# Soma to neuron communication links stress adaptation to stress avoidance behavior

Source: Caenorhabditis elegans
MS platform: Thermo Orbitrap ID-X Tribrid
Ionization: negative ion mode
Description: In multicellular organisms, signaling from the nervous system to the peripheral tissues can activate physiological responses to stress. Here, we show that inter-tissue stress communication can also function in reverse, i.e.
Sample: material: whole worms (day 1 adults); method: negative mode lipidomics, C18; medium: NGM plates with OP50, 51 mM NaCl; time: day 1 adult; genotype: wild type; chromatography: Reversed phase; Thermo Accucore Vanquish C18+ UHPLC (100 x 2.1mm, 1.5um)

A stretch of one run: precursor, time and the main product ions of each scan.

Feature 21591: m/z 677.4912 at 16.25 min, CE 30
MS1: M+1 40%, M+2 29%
246.0628 999
119.9588 902
111.0366 817
157.8163 779

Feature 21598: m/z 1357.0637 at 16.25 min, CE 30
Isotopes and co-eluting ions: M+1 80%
438.5034 999
788.1969 955
321.2321 847
180.9301 839

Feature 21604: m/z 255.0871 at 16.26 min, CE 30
255.2324 999
255.1971 115
255.1605 16
255.2595 15

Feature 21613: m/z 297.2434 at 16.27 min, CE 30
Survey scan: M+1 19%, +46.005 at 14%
297.2433 999
292.9537 44

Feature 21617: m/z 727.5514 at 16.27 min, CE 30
279.2322 999
281.2502 438
667.6069 328
269.2487 318
280.2386 237
588.1652 164
112.9588 134

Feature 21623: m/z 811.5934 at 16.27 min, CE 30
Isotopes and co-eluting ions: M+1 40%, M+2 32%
729.5902 999
140.0116 255
730.5911 79
729.7521 47

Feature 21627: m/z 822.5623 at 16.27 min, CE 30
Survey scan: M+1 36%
279.2333 999
740.5593 252
293.2501 108
478.3325 76
168.0434 58
280.2357 57
460.3201 53
219.9090 36
355.1247 31
212.7935 30

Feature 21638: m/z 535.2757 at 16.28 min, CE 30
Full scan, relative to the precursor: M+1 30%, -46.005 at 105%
59.0139 999
458.7490 737
57.0353 628
519.0695 561
343.0665 547
162.0735 529
61.9880 528
124.8302 523

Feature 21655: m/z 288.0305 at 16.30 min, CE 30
59.0138 999
227.9728 135
203.9730 110
228.9814 45
185.9624 34

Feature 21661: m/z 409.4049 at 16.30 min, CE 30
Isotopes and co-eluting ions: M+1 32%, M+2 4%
409.4050 999

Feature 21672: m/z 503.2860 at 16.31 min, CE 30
59.0138 999
321.7146 457
87.0088 452
118.8893 435
113.0609 434

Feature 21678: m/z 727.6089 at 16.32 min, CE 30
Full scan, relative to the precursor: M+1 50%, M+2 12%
281.2474 999
279.2321 869
269.2489 688
295.2643 300
141.8324 203
514.4834 167
425.0477 159
